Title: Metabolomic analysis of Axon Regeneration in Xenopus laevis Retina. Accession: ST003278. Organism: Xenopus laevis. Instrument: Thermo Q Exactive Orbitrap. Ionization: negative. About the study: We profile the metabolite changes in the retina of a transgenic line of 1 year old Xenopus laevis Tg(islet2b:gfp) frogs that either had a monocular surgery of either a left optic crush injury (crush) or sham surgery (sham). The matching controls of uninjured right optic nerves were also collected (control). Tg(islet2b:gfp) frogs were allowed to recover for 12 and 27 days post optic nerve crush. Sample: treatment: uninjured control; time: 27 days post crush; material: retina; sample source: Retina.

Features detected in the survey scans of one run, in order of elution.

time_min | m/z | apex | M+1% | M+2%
0.59 | 391.1893 | 1.7e5 | 22 | 3
0.59 | 82.9706 | 1.2e5 | - | -
0.59 | 255.8222 | 8.4e4 | - | -
0.59 | 260.1406 | 4.4e4 | 17 | -
0.59 | 246.1248 | 3.2e4 | 14 | -
0.59 | 107.9927 | 2.8e4 | - | -
0.59 | 222.0801 | 2.7e4 | - | -
0.59 | 256.0496 | 2.4e4 | 15 | -
0.59 | 219.0905 | 1.6e4 | - | -
0.59 | 197.8024 | 1.6e4 | - | -
0.59 | 128.9319 | 9.5e3 | - | -
0.59 | 318.0874 | 8.7e3 | - | -
0.59 | 405.2048 | 7.9e3 | - | -
0.59 | 144.9765 | 6.9e3 | - | -
0.59 | 263.1152 | 6.7e3 | - | -
0.59 | 103.0137 | 6.5e3 | - | -
0.59 | 113.0015 | 6.0e3 | - | -
0.59 | 236.0806 | 5.9e3 | - | -
0.59 | 167.0046 | 5.7e3 | - | -
0.59 | 162.9023 | 5.7e3 | - | -
0.61 | 139.0010 | 2.4e5 | 2 | -
0.61 | 200.1189 | 2.2e5 | 11 | -
0.61 | 157.8714 | 1.9e5 | - | -
0.61 | 381.1604 | 1.4e5 | 23 | 34
0.61 | 173.0844 | 1.2e5 | - | -
0.61 | 386.0749 | 1.1e5 | 12 | -
0.61 | 345.1837 | 1.0e5 | 21 | -
0.61 | 164.0041 | 9.3e4 | 4 | -
0.61 | 148.0065 | 7.4e4 | - | -
0.61 | 178.8797 | 7.4e4 | - | -
0.61 | 231.0709 | 6.4e4 | 11 | -
0.61 | 138.0046 | 5.4e4 | - | -
0.61 | 305.9635 | 4.2e4 | - | -
0.61 | 232.1090 | 4.1e4 | - | -
0.61 | 250.1117 | 3.7e4 | 20 | 31
0.61 | 307.9608 | 3.7e4 | - | -
0.61 | 118.0036 | 3.2e4 | - | -
0.61 | 328.1282 | 3.2e4 | - | -
0.61 | 187.8604 | 3.2e4 | - | -
0.61 | 236.0959 | 3.0e4 | 12 | 32
0.61 | 314.1125 | 2.0e4 | - | -
0.61 | 121.0033 | 1.8e4 | - | -
0.61 | 433.2361 | 1.6e4 | 38 | -
0.61 | 264.1356 | 1.6e4 | - | -
0.61 | 116.9274 | 1.5e4 | - | -
0.61 | 180.8989 | 1.4e4 | - | -
0.61 | 102.9556 | 1.4e4 | - | -
0.61 | 287.1516 | 1.3e4 | - | -
0.61 | 423.2074 | 1.2e4 | - | -
0.61 | 419.2206 | 1.2e4 | - | -
0.61 | 277.1308 | 1.2e4 | - | -
0.61 | 182.9879 | 1.1e4 | - | -
0.61 | 131.0353 | 9.6e3 | - | -
0.61 | 224.0771 | 9.6e3 | - | -
0.61 | 352.0729 | 9.2e3 | - | -
0.61 | 279.0559 | 8.3e3 | - | -
0.61 | 308.1715 | 8.2e3 | - | -
0.61 | 137.0234 | 7.3e3 | - | -
0.61 | 309.0667 | 7.2e3 | - | -
0.61 | 156.8767 | 7.0e3 | - | -
0.61 | 395.1758 | 6.9e3 | - | -
0.61 | 158.0715 | 6.9e3 | - | -
0.61 | 197.8000 | 6.0e3 | - | -
0.62 | 164.8354 | 1.3e5 | - | -
0.62 | 257.8193 | 8.6e4 | - | -
0.62 | 180.9725 | 6.7e4 | - | -
0.62 | 156.0559 | 6.0e4 | 11 | -
0.62 | 135.9700 | 4.8e4 | - | -
0.62 | 128.9586 | 4.3e4 | - | -
0.62 | 248.9606 | 4.1e4 | - | -
0.62 | 137.0082 | 3.7e4 | - | -
0.62 | 259.8164 | 2.9e4 | - | -
0.62 | 142.8957 | 2.8e4 | - | -
0.62 | 316.9482 | 2.3e4 | - | -
0.62 | 166.8325 | 1.6e4 | - | -
0.62 | 209.0614 | 1.6e4 | - | -
0.62 | 119.9459 | 1.5e4 | - | -
0.62 | 309.9585 | 1.4e4 | - | -
0.62 | 196.9466 | 1.3e4 | - | -
0.62 | 287.0781 | 1.3e4 | - | -
0.62 | 144.9225 | 1.1e4 | - | -
0.62 | 384.9358 | 1.1e4 | - | -
0.62 | 146.9651 | 1.1e4 | - | -
0.62 | 249.0994 | 9.3e3 | - | -
0.62 | 276.1104 | 9.2e3 | - | -
0.62 | 115.0026 | 8.3e3 | - | -
0.62 | 218.0879 | 7.5e3 | - | -
0.62 | 218.0991 | 6.4e3 | - | -
0.62 | 256.8221 | 6.0e3 | - | -
0.62 | 253.8268 | 5.9e3 | - | -
0.62 | 179.8410 | 5.8e3 | - | -
0.62 | 238.9317 | 5.7e3 | - | -
0.66 | 264.0085 | 1.6e4 | - | -
0.66 | 646.3784 | 9.9e3 | - | -
0.66 | 473.2826 | 9.3e3 | - | -
0.66 | 288.0882 | 6.9e3 | - | -
0.67 | 339.2331 | 4.9e4 | 23 | -
0.67 | 197.8024 | 1.9e4 | - | -
0.67 | 438.2435 | 1.8e4 | - | -
0.67 | 195.8052 | 1.2e4 | - | -
0.67 | 134.8935 | 1.1e4 | - | -
0.67 | 211.0179 | 8.0e3 | - | -
0.67 | 353.2123 | 7.8e3 | - | -
0.67 | 173.8282 | 6.1e3 | - | -
0.69 | 265.1481 | 7.5e4 | - | -
0.69 | 167.8360 | 4.2e4 | - | -
0.69 | 169.8328 | 3.2e4 | - | -
0.69 | 171.8313 | 1.4e4 | - | -
0.69 | 159.8445 | 6.1e3 | - | -
0.71 | 173.0845 | 1.0e5 | 16 | -
0.71 | 178.8798 | 8.0e4 | - | -
0.71 | 339.2000 | 2.4e4 | 18 | -
0.71 | 231.9315 | 1.1e4 | - | -
0.71 | 309.1016 | 1.1e4 | - | -
0.73 | 92.0059 | 1.6e5 | - | -
0.73 | 421.2270 | 1.4e5 | 22 | 6
0.73 | 164.0041 | 1.1e5 | - | -
0.73 | 148.0065 | 9.7e4 | 4 | 5
0.73 | 190.9999 | 8.4e4 | - | -
0.73 | 159.8687 | 6.8e4 | - | -
0.73 | 325.1845 | 5.2e4 | 20 | -
0.73 | 298.9431 | 5.0e4 | 7 | -
0.73 | 135.9700 | 4.9e4 | - | -
0.73 | 594.3225 | 4.0e4 | 39 | 8
0.73 | 311.1689 | 3.8e4 | 24 | -
0.73 | 107.9927 | 3.5e4 | - | -
0.73 | 218.8170 | 3.4e4 | - | -
0.73 | 68.9944 | 3.3e4 | - | -
0.73 | 206.0125 | 3.3e4 | - | -
0.73 | 144.9909 | 3.2e4 | - | -
0.73 | 300.0968 | 3.1e4 | - | -
0.73 | 194.9881 | 3.0e4 | - | -
0.73 | 336.0781 | 2.9e4 | 21 | -
0.73 | 220.8140 | 2.8e4 | - | -
0.73 | 92.9269 | 2.4e4 | - | -
0.73 | 82.9529 | 2.4e4 | - | -
0.73 | 190.0036 | 2.0e4 | - | -
0.73 | 484.2644 | 1.8e4 | - | -
0.73 | 355.2301 | 1.8e4 | - | -
0.73 | 202.8021 | 1.7e4 | - | -
0.73 | 199.7989 | 1.5e4 | - | -
0.73 | 94.9239 | 1.5e4 | - | -
0.73 | 172.1105 | 1.4e4 | - | -
0.73 | 368.0842 | 1.3e4 | - | -
0.73 | 258.0467 | 1.1e4 | - | -
0.73 | 177.8441 | 1.1e4 | - | -
0.73 | 116.0028 | 1.1e4 | - | -
0.73 | 84.9500 | 9.8e3 | - | -
0.73 | 222.8111 | 9.6e3 | - | -
0.73 | 118.9298 | 8.0e3 | - | -
0.73 | 472.0386 | 7.9e3 | - | -
0.73 | 197.8364 | 6.9e3 | - | -
0.73 | 104.9527 | 5.8e3 | - | -
0.76 | 297.1531 | 2.2e4 | 13 | -
0.78 | 134.8936 | 1.8e4 | - | -
0.78 | 126.9039 | 8.7e3 | - | -
0.78 | 136.8907 | 6.1e3 | - | -
0.80 | 164.8353 | 1.2e5 | - | -
0.80 | 180.8990 | 6.1e4 | - | -
0.80 | 146.9377 | 4.7e4 | - | -
0.80 | 138.0046 | 4.0e4 | - | -
0.80 | 235.9260 | 2.3e4 | - | -
0.80 | 148.9516 | 1.3e4 | - | -
0.81 | 164.0040 | 9.3e4 | - | -
0.81 | 512.2954 | 7.1e3 | - | -
0.83 | 190.9279 | 1.8e5 | - | -
0.83 | 138.8592 | 9.2e4 | - | -
0.83 | 190.9999 | 8.5e4 | - | -
0.83 | 232.7636 | 6.1e4 | - | -
0.83 | 227.7937 | 6.0e4 | - | -
0.83 | 123.9010 | 5.9e4 | - | -
0.83 | 230.7661 | 5.5e4 | - | -
0.83 | 234.7614 | 4.1e4 | - | -
0.83 | 178.8148 | 3.3e4 | - | -
0.83 | 305.9635 | 3.0e4 | - | -
0.83 | 191.8546 | 2.9e4 | - | -
0.83 | 244.8068 | 2.7e4 | - | -
0.83 | 255.7707 | 2.7e4 | - | -
0.83 | 125.8992 | 2.6e4 | - | -
0.83 | 176.8167 | 2.6e4 | - | -
0.83 | 246.8051 | 2.3e4 | - | -
0.83 | 307.9610 | 2.3e4 | - | -
0.83 | 253.7727 | 2.2e4 | - | -
0.83 | 125.8980 | 1.7e4 | - | -
0.83 | 257.7682 | 1.2e4 | - | -
0.83 | 238.8581 | 1.1e4 | - | -
0.83 | 312.7314 | 1.1e4 | - | -
0.83 | 229.7908 | 1.0e4 | - | -
0.83 | 309.9585 | 9.6e3 | - | -
0.83 | 267.7483 | 9.5e3 | - | -
0.83 | 314.7293 | 9.4e3 | - | -
0.83 | 248.8026 | 9.1e3 | - | -
0.83 | 127.8963 | 8.5e3 | - | -
0.83 | 180.8129 | 7.9e3 | - | -
0.83 | 132.8701 | 6.5e3 | - | -
0.83 | 180.8118 | 5.6e3 | - | -
0.85 | 182.8961 | 2.1e4 | - | -
0.85 | 185.8651 | 1.7e4 | - | -
0.85 | 132.8694 | 1.5e4 | - | -
0.85 | 236.7587 | 1.3e4 | - | -
0.88 | 205.8392 | 2.5e5 | 2 | 100
0.88 | 158.8459 | 1.3e5 | - | -
0.88 | 164.0040 | 9.5e4 | - | -
0.88 | 257.8193 | 8.9e4 | - | -
0.88 | 255.8222 | 8.8e4 | - | -
0.88 | 209.8334 | 7.9e4 | - | -
0.88 | 170.8702 | 7.8e4 | - | -
0.88 | 191.8546 | 5.7e4 | - | -
0.88 | 172.8672 | 5.0e4 | - | -
0.88 | 203.7986 | 4.9e4 | - | -
0.88 | 180.9724 | 4.9e4 | - | -
0.88 | 220.8140 | 4.9e4 | - | -
0.88 | 224.8033 | 4.8e4 | - | -
0.88 | 218.8169 | 4.6e4 | - | -
0.88 | 128.9586 | 3.8e4 | - | -
0.88 | 105.9593 | 3.1e4 | - | -
0.88 | 224.8266 | 3.0e4 | - | -
0.88 | 248.9605 | 3.0e4 | - | -
0.88 | 259.8164 | 2.9e4 | - | -
0.88 | 241.7578 | 2.8e4 | - | -
0.88 | 222.8296 | 2.6e4 | - | -
0.88 | 226.8014 | 2.3e4 | - | -
0.88 | 159.8779 | 2.2e4 | - | -
0.88 | 136.9088 | 2.1e4 | - | -
0.88 | 243.7552 | 2.0e4 | - | -
0.88 | 141.8671 | 2.0e4 | - | -
0.88 | 239.7602 | 1.9e4 | - | -
0.88 | 129.9748 | 1.9e4 | - | -
0.88 | 203.8440 | 1.6e4 | - | -
0.88 | 161.8749 | 1.5e4 | - | -
0.88 | 222.8111 | 1.5e4 | - | -
0.88 | 163.8462 | 1.4e4 | - | -
0.88 | 128.8771 | 1.4e4 | - | -
0.88 | 179.8414 | 1.4e4 | - | -
0.88 | 143.8642 | 1.3e4 | - | -
0.88 | 161.8491 | 1.3e4 | - | -
0.88 | 264.9347 | 1.2e4 | - | -
0.88 | 179.9022 | 1.1e4 | - | -
0.88 | 260.0989 | 1.1e4 | - | -
0.88 | 211.8305 | 1.0e4 | - | -
0.88 | 196.9465 | 1.0e4 | - | -
0.88 | 156.0558 | 9.9e3 | - | -
0.88 | 169.8733 | 9.4e3 | - | -
0.88 | 226.8237 | 9.0e3 | - | -
0.88 | 174.8642 | 8.9e3 | - | -
0.88 | 332.9223 | 7.9e3 | - | -
0.88 | 157.8622 | 7.7e3 | - | -
0.88 | 206.7888 | 7.1e3 | - | -
0.88 | 181.8368 | 7.0e3 | - | -
0.88 | 207.9183 | 6.8e3 | - | -
0.88 | 125.8719 | 6.8e3 | - | -
0.88 | 159.8444 | 6.4e3 | - | -
0.88 | 208.7861 | 5.8e3 | - | -
0.88 | 275.8243 | 5.6e3 | - | -
0.90 | 214.8796 | 5.0e4 | - | -
0.90 | 138.8592 | 3.6e4 | - | -
0.90 | 107.9927 | 1.8e4 | - | -
0.90 | 498.2801 | 1.7e4 | 30 | -
0.90 | 216.8767 | 1.7e4 | - | -
0.90 | 87.0022 | 1.6e4 | - | -
0.92 | 158.8459 | 7.6e4 | - | -
0.92 | 186.0014 | 6.1e4 | - | -
0.92 | 92.0058 | 5.9e4 | - | -
0.92 | 68.9944 | 3.7e4 | - | -
0.92 | 93.0067 | 2.4e4 | - | -
0.99 | 107.9926 | 1.0e4 | - | -
1.01 | 193.8150 | 2.3e5 | - | -
1.01 | 203.7986 | 3.6e4 | - | -
1.01 | 241.7579 | 2.2e4 | - | -
1.01 | 239.7602 | 1.6e4 | - | -
1.01 | 243.7552 | 1.4e4 | - | -
1.01 | 289.7438 | 7.7e3 | - | -
1.01 | 287.7467 | 6.4e3 | - | -
1.04 | 193.8150 | 1.7e5 | - | -
1.06 | 190.9280 | 2.5e5 | - | -
1.06 | 186.0014 | 2.3e5 | 4 | -
1.06 | 205.8393 | 2.3e5 | - | -
1.06 | 207.8363 | 2.1e5 | - | -
1.06 | 221.8003 | 1.9e5 | - | -
1.06 | 155.8733 | 1.7e5 | - | -
1.06 | 223.7984 | 1.7e5 | - | -
1.06 | 158.8459 | 1.5e5 | - | -
1.06 | 170.8701 | 1.3e5 | - | -
1.06 | 164.0040 | 1.1e5 | - | -
1.06 | 136.8610 | 1.0e5 | - | -
1.06 | 214.8797 | 1.0e5 | - | -
1.06 | 225.7956 | 9.8e4 | - | -
1.06 | 172.8672 | 8.4e4 | - | -
1.06 | 226.9782 | 8.2e4 | - | -
1.06 | 191.8546 | 8.2e4 | - | -
1.06 | 148.0065 | 6.9e4 | - | -
1.06 | 255.8222 | 6.9e4 | - | -
1.06 | 157.8716 | 6.9e4 | - | -
1.06 | 180.9725 | 6.6e4 | - | -
1.06 | 328.1281 | 6.4e4 | - | -
1.06 | 209.8334 | 6.3e4 | - | -
1.06 | 257.8193 | 6.2e4 | - | -
1.06 | 224.8033 | 5.5e4 | - | -
1.06 | 146.9378 | 5.1e4 | - | -
1.06 | 137.0082 | 4.9e4 | - | -
1.06 | 248.9606 | 4.4e4 | - | -
1.06 | 218.8169 | 4.2e4 | - | -
1.06 | 220.8140 | 4.2e4 | - | -
1.06 | 138.0046 | 4.0e4 | - | -
1.06 | 240.8553 | 3.7e4 | - | -
1.06 | 123.9010 | 3.6e4 | - | -
1.06 | 135.9700 | 3.6e4 | - | -
1.06 | 189.9311 | 3.3e4 | - | -
1.06 | 128.9586 | 3.2e4 | - | -
1.06 | 182.8961 | 3.0e4 | - | -
1.06 | 222.8296 | 3.0e4 | - | -
1.06 | 216.8767 | 3.0e4 | - | -
1.06 | 226.8014 | 2.9e4 | - | -
1.06 | 159.8779 | 2.8e4 | - | -
1.06 | 157.8703 | 2.7e4 | - | -
1.06 | 259.8164 | 2.7e4 | - | -
1.06 | 183.8478 | 2.7e4 | - | -
1.06 | 126.8800 | 2.6e4 | - | -
1.06 | 316.9482 | 2.5e4 | - | -
1.06 | 224.8267 | 2.4e4 | - | -
1.06 | 178.8148 | 2.4e4 | - | -
1.06 | 227.7935 | 2.3e4 | - | -
1.06 | 273.8274 | 2.3e4 | - | -
1.06 | 287.0781 | 2.2e4 | 16 | -
1.06 | 275.8243 | 2.2e4 | - | -
1.06 | 141.8671 | 2.2e4 | - | -
1.06 | 258.9161 | 2.1e4 | - | -
1.06 | 129.9748 | 2.0e4 | - | -
1.06 | 235.9260 | 1.9e4 | - | -
1.06 | 176.8166 | 1.9e4 | - | -
1.06 | 265.8774 | 1.8e4 | - | -
1.06 | 256.0496 | 1.8e4 | - | -
1.06 | 142.8957 | 1.8e4 | - | -
1.06 | 82.9529 | 1.8e4 | - | -
1.06 | 143.8642 | 1.7e4 | - | -
1.06 | 125.8992 | 1.7e4 | - | -
1.06 | 197.8893 | 1.6e4 | - | -
1.06 | 248.8871 | 1.6e4 | - | -
1.06 | 174.8643 | 1.6e4 | - | -
1.06 | 128.8771 | 1.5e4 | - | -
1.06 | 231.9315 | 1.5e4 | - | -
1.06 | 210.8837 | 1.5e4 | - | -
1.06 | 161.8749 | 1.4e4 | - | -
1.06 | 203.8440 | 1.4e4 | - | -
1.06 | 234.7615 | 1.4e4 | - | -
1.06 | 102.9557 | 1.3e4 | - | -
1.06 | 264.9348 | 1.3e4 | - | -
1.06 | 188.9326 | 1.3e4 | - | -
1.06 | 173.0843 | 1.2e4 | - | -
1.06 | 179.9022 | 1.2e4 | - | -
1.06 | 222.8111 | 1.2e4 | - | -
1.06 | 230.7661 | 1.1e4 | - | -
1.06 | 161.8491 | 1.1e4 | - | -
1.06 | 307.9609 | 1.1e4 | - | -
1.06 | 125.8981 | 1.1e4 | - | -
1.06 | 192.9284 | 1.0e4 | - | -
1.06 | 157.8622 | 1.0e4 | - | -
1.06 | 316.8747 | 9.5e3 | - | -
1.06 | 286.0727 | 9.5e3 | - | -
1.06 | 206.7890 | 9.5e3 | - | -
1.06 | 168.8748 | 9.2e3 | - | -
1.06 | 118.0135 | 8.6e3 | - | -
1.06 | 144.8939 | 8.2e3 | - | -
1.06 | 204.7911 | 8.1e3 | - | -
1.06 | 242.8524 | 7.8e3 | - | -
1.06 | 228.7985 | 7.5e3 | - | -
1.06 | 159.8444 | 7.5e3 | - | -
1.06 | 177.8441 | 7.4e3 | - | -
1.06 | 138.9059 | 6.9e3 | - | -
1.06 | 245.7523 | 6.9e3 | - | -
1.06 | 210.8670 | 6.6e3 | - | -
1.06 | 217.8653 | 6.6e3 | - | -
1.06 | 215.8682 | 6.3e3 | - | -
1.06 | 122.9747 | 6.1e3 | - | -
1.06 | 326.9037 | 6.0e3 | - | -
1.06 | 236.8628 | 5.7e3 | - | -
1.06 | 381.1604 | 5.7e3 | - | -
1.06 | 212.8814 | 5.7e3 | - | -
1.11 | 186.1031 | 2.5e4 | - | -
1.11 | 173.0843 | 1.5e4 | - | -
1.11 | 159.8686 | 1.2e4 | - | -
1.15 | 193.8150 | 1.3e5 | - | -
1.15 | 135.9700 | 2.8e4 | - | -
1.15 | 257.8193 | 2.5e4 | - | -
1.15 | 166.8324 | 2.3e4 | - | -
1.15 | 255.8222 | 2.1e4 | - | -
1.15 | 241.7578 | 1.5e4 | - | -
1.15 | 259.8163 | 1.0e4 | - | -
1.15 | 87.0022 | 8.3e3 | - | -
1.15 | 243.7553 | 8.1e3 | - | -
1.15 | 134.8628 | 7.7e3 | - | -
1.15 | 212.8842 | 6.8e3 | - | -
1.16 | 214.8796 | 1.4e5 | - | -
1.16 | 155.8732 | 3.6e4 | - | -
1.16 | 240.9019 | 5.9e3 | - | -
1.22 | 221.8002 | 1.3e5 | - | -
1.22 | 138.0046 | 3.2e4 | - | -
1.23 | 186.0014 | 1.8e5 | 4 | -
1.23 | 139.0010 | 1.3e5 | - | -
1.23 | 164.0040 | 7.5e4 | - | -
